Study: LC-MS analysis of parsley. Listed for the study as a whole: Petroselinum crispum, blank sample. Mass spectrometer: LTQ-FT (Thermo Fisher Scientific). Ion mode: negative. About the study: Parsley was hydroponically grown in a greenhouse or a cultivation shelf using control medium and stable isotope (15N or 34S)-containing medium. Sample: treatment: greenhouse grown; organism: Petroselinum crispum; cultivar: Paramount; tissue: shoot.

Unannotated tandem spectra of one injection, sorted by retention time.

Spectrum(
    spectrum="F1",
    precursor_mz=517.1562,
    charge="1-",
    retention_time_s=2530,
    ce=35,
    Mz=np.array([381.2122, 399.1356, 417.1923, 459.1585, 473.2002, 499.2209]),
    RelativeIntensity=np.array([10, 738, 299, 117, 999, 702])
)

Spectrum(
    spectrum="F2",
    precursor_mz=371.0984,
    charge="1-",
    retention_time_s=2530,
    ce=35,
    Mz=np.array([112.9656, 121.0376, 231.0398, 249.1316, 353.2599]),
    RelativeIntensity=np.array([14, 21, 56, 999, 29])
)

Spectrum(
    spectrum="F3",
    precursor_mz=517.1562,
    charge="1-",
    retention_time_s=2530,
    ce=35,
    Mz=np.array([399.1697, 400.2133, 417.1954, 418.2778, 459.2791, 460.2884, 473.3148, 474.2897, 499.3569, 500.2232]),
    RelativeIntensity=np.array([298, 625, 93, 225, 39, 107, 306, 999, 116, 770])
)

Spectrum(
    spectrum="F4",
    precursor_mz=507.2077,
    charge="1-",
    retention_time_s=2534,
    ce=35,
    Mz=np.array([329.2457, 347.2747, 448.2258, 463.2350, 491.3453]),
    RelativeIntensity=np.array([26, 104, 11, 999, 48])
)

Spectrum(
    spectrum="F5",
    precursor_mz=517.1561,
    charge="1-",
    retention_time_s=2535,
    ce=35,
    Mz=np.array([267.1313, 285.0846, 399.2478, 400.2612, 417.2354, 418.2224, 459.2098, 460.2694, 473.2017, 474.2064, 499.1829, 500.1507]),
    RelativeIntensity=np.array([10, 12, 732, 529, 259, 171, 87, 73, 999, 941, 616, 639])
)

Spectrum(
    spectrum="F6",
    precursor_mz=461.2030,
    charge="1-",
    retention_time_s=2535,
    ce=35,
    Mz=np.array([143.0162, 148.8764, 160.9334, 179.0323, 191.0122, 220.8334, 232.9169, 250.8721, 283.2259, 293.0404, 294.0689, 301.0961, 303.2205, 330.1851, 331.1828, 368.0984, 417.2458, 445.3448]),
    RelativeIntensity=np.array([114, 999, 206, 118, 377, 49, 166, 178, 133, 318, 279, 107, 47, 78, 472, 96, 92, 98])
)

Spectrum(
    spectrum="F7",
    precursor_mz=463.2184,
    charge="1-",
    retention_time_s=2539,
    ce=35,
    Mz=np.array([143.0008, 148.9557, 161.0472, 178.9648, 191.0777, 220.9813, 233.0420, 250.9374, 283.0659, 293.0212, 294.1850, 301.0956, 330.2964, 331.1785, 368.2892, 416.2039, 417.3781, 444.1951]),
    RelativeIntensity=np.array([136, 999, 55, 134, 413, 110, 131, 162, 95, 490, 122, 94, 88, 428, 93, 46, 67, 68])
)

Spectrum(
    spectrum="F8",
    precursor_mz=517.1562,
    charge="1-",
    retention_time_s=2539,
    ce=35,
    Mz=np.array([399.2305, 400.2634, 417.2231, 418.2538, 459.1675, 460.2491, 473.2130, 474.2241, 499.2092, 500.1575]),
    RelativeIntensity=np.array([728, 548, 257, 184, 61, 78, 961, 999, 547, 741])
)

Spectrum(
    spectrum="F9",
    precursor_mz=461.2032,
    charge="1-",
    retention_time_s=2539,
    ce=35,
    Mz=np.array([143.0615, 145.1157, 148.9574, 161.0036, 191.0112, 220.9209, 232.9856, 235.0763, 293.1336, 299.0599, 310.8853, 313.1753, 329.2622, 367.1303, 415.0862, 417.0862, 443.2387, 446.2119]),
    RelativeIntensity=np.array([35, 49, 172, 129, 133, 40, 256, 216, 999, 226, 96, 33, 420, 618, 119, 34, 168, 124])
)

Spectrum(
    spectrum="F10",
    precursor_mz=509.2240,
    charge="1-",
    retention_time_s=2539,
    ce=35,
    Mz=np.array([160.9772, 243.0837, 330.2693, 334.0928, 336.1141, 343.0808, 347.1992, 348.2801, 368.2139, 448.0750, 450.5361, 462.3113, 463.7999, 464.4303, 466.2324, 478.4255, 480.2051, 492.1829]),
    RelativeIntensity=np.array([44, 51, 65, 36, 44, 37, 69, 514, 48, 64, 105, 147, 478, 999, 156, 75, 87, 370])
)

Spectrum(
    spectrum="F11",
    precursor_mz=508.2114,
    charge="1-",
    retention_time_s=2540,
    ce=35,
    Mz=np.array([191.1439, 192.1485, 273.2338, 287.1765, 331.9069, 346.8595, 389.0711, 418.4109, 448.3551, 461.2602, 462.3257, 464.1813, 472.1483, 480.3478, 488.1549, 489.3416, 490.2379, 493.3370]),
    RelativeIntensity=np.array([31, 26, 37, 67, 23, 44, 38, 42, 324, 57, 999, 21, 31, 29, 48, 35, 320, 35])
)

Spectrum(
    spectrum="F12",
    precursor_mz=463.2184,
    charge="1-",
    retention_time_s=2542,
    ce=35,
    Mz=np.array([130.9339, 142.9975, 149.0366, 160.9313, 179.0763, 191.0766, 233.1203, 251.0512, 283.0472, 293.0925, 294.1919, 301.1960, 306.0743, 330.7572, 331.3713, 368.2203, 444.3332, 445.3164]),
    RelativeIntensity=np.array([45, 176, 999, 178, 144, 423, 170, 144, 47, 388, 80, 122, 55, 163, 200, 88, 44, 96])
)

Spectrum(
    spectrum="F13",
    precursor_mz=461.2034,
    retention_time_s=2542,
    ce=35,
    Mz=np.array([131.0800, 149.0995, 160.9538, 190.9882, 233.0415, 234.9865, 293.1260, 298.0654, 299.1585, 311.0952, 329.1172, 367.1333, 413.4030, 415.4172, 417.3766, 425.3725, 443.2223, 446.1720]),
    RelativeIntensity=np.array([82, 119, 172, 112, 359, 582, 985, 39, 522, 80, 962, 999, 40, 114, 131, 82, 320, 151])
)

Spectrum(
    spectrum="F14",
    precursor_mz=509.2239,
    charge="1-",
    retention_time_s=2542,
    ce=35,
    Mz=np.array([158.9090, 270.3358, 283.1404, 287.6818, 330.3292, 343.2812, 347.3060, 348.1833, 377.2732, 379.6915, 408.3718, 449.4747, 450.2438, 463.1929, 464.2351, 466.1055, 480.2142, 492.1612]),
    RelativeIntensity=np.array([23, 26, 25, 25, 23, 25, 37, 152, 33, 25, 25, 44, 109, 82, 999, 93, 26, 253])
)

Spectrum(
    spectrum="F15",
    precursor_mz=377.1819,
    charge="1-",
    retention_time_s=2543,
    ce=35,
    Mz=np.array([112.9918, 160.9682, 197.2118, 199.1849, 215.1213, 218.9149, 231.0508, 239.2086, 296.3657, 297.0974, 299.1147, 302.9893, 310.7171, 331.1294, 333.2249, 341.1204, 356.0993, 359.3318]),
    RelativeIntensity=np.array([113, 43, 271, 89, 938, 25, 25, 25, 36, 25, 68, 70, 35, 29, 29, 45, 33, 999])
)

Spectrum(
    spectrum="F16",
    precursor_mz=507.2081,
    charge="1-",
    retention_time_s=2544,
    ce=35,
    Mz=np.array([174.9884, 303.2714, 314.2734, 327.2014, 345.3303, 389.3033, 417.2443, 447.1634, 461.1683, 489.3484]),
    RelativeIntensity=np.array([13, 13, 13, 11, 13, 12, 11, 25, 999, 61])
)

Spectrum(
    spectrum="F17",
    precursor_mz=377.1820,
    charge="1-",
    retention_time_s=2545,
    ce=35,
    Mz=np.array([184.9493, 197.2047, 215.1335, 246.7844, 289.2183, 295.0107, 296.3539, 299.0320, 305.9844, 311.3268, 315.3539, 329.3495, 331.1619, 333.2076, 357.3242, 359.2841, 360.1093, 362.1357]),
    RelativeIntensity=np.array([33, 188, 407, 49, 92, 49, 42, 32, 41, 30, 86, 86, 999, 126, 33, 643, 33, 32])
)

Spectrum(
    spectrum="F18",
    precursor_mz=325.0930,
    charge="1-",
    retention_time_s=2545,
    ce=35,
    Mz=np.array([101.0122, 113.0004, 118.9599, 124.9878, 143.0155, 159.0708, 161.0203, 163.0807]),
    RelativeIntensity=np.array([103, 75, 530, 18, 33, 53, 420, 999])
)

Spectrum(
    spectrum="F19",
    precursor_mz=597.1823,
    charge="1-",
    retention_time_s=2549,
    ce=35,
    Mz=np.array([315.1051, 357.1498, 369.2407, 387.1606, 399.1818, 417.1754, 429.2259, 441.1887, 459.1450, 471.1578, 477.1335, 489.1669, 507.1398, 561.2145, 579.1595]),
    RelativeIntensity=np.array([16, 999, 20, 743, 24, 265, 22, 18, 218, 17, 803, 164, 82, 37, 152])
)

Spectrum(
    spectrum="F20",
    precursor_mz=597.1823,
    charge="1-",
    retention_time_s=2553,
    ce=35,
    Mz=np.array([315.2374, 357.2615, 369.2906, 387.1512, 399.2734, 417.2104, 429.2589, 441.1892, 459.1839, 471.2562, 477.0889, 489.2129, 507.1417, 561.2306, 579.1752]),
    RelativeIntensity=np.array([13, 999, 20, 778, 19, 266, 20, 18, 216, 14, 921, 164, 80, 36, 160])
)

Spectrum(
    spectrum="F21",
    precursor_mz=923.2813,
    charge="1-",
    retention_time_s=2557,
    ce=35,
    Mz=np.array([343.4057, 399.1794, 567.4540, 581.4941, 879.4189]),
    RelativeIntensity=np.array([475, 351, 999, 381, 309])
)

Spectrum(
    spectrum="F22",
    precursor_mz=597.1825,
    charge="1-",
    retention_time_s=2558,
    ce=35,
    Mz=np.array([315.2507, 357.1672, 369.1998, 387.1713, 399.2014, 417.1624, 429.1003, 441.1484, 447.2363, 459.1949, 471.3253, 477.0631, 489.2275, 507.2125, 561.2087, 579.2704]),
    RelativeIntensity=np.array([11, 999, 20, 764, 15, 267, 17, 12, 11, 220, 15, 976, 156, 90, 40, 158])
)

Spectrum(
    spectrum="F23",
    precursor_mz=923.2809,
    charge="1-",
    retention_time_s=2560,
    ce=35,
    Mz=np.array([330.0121, 399.0864, 418.2272, 591.2612, 599.2964, 628.8430, 671.1167, 725.7969, 814.3243, 845.6970, 879.3643, 887.2159, 905.3345]),
    RelativeIntensity=np.array([152, 199, 143, 155, 999, 99, 273, 251, 166, 408, 110, 132, 356])
)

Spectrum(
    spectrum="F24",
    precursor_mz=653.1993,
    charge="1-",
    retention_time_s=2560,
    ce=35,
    Mz=np.array([299.1640, 325.3298, 327.2449, 431.2963, 476.8189, 477.4955, 489.0020, 491.3611, 507.2267, 508.4116, 550.2811, 592.9140, 593.5331, 609.3463, 621.1341, 625.2291, 634.3538, 635.0900]),
    RelativeIntensity=np.array([28, 63, 57, 31, 62, 111, 39, 31, 50, 152, 79, 108, 68, 56, 999, 143, 67, 85])
)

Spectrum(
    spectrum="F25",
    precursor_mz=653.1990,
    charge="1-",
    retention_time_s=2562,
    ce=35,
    Mz=np.array([299.1339, 325.1493, 326.3146, 327.0768, 431.2399, 477.2734, 478.7894, 489.1135, 508.3585, 549.2462, 550.3005, 565.2856, 593.3299, 609.2946, 621.2056, 625.2531, 634.2783, 635.2188]),
    RelativeIntensity=np.array([40, 296, 103, 158, 82, 303, 61, 53, 100, 42, 66, 37, 98, 103, 999, 85, 141, 158])
)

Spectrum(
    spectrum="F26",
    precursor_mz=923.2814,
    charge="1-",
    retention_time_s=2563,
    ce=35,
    Mz=np.array([458.2335, 527.0312, 558.1004, 599.3122, 629.1832, 747.4833, 791.0975, 884.0980]),
    RelativeIntensity=np.array([117, 153, 99, 407, 999, 508, 108, 538])
)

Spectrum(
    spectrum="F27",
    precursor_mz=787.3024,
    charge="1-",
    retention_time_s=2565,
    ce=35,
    Mz=np.array([325.1350, 399.1572, 417.3870, 443.2097, 473.0751, 517.3860, 551.4338, 589.3782, 597.5742, 611.4028, 623.3644, 637.2764, 689.5916, 707.3837, 725.2021, 739.3856, 743.4512, 769.2910]),
    RelativeIntensity=np.array([189, 115, 420, 139, 120, 76, 302, 180, 62, 999, 140, 230, 105, 62, 239, 166, 196, 538])
)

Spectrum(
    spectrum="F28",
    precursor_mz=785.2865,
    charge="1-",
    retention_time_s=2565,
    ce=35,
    Mz=np.array([247.1810, 278.9098, 284.9078, 447.3397, 450.3469, 485.4569, 512.2555, 604.4839, 605.3919, 609.2668, 609.9434, 621.7231, 655.7376, 713.0132, 737.3218, 741.2883, 751.6127, 767.3261]),
    RelativeIntensity=np.array([108, 93, 265, 170, 97, 93, 88, 193, 162, 999, 101, 142, 147, 338, 265, 165, 93, 240])
)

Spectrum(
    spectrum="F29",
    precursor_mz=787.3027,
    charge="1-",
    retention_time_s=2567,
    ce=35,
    Mz=np.array([447.5281, 473.1467, 551.5823, 593.3859, 605.3052, 610.4096, 611.3653, 622.9655, 625.4333, 637.2224, 727.5390, 729.4793, 750.8657, 751.6497, 762.9091, 768.2892, 769.4456, 770.3593]),
    RelativeIntensity=np.array([68, 58, 72, 84, 149, 79, 413, 61, 154, 68, 91, 143, 70, 219, 61, 136, 999, 252])
)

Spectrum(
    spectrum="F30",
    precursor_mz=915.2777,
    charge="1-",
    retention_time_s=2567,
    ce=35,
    Mz=np.array([517.1478, 545.4968, 558.3699, 630.0330, 737.2205, 739.3392]),
    RelativeIntensity=np.array([142, 488, 397, 163, 124, 999])
)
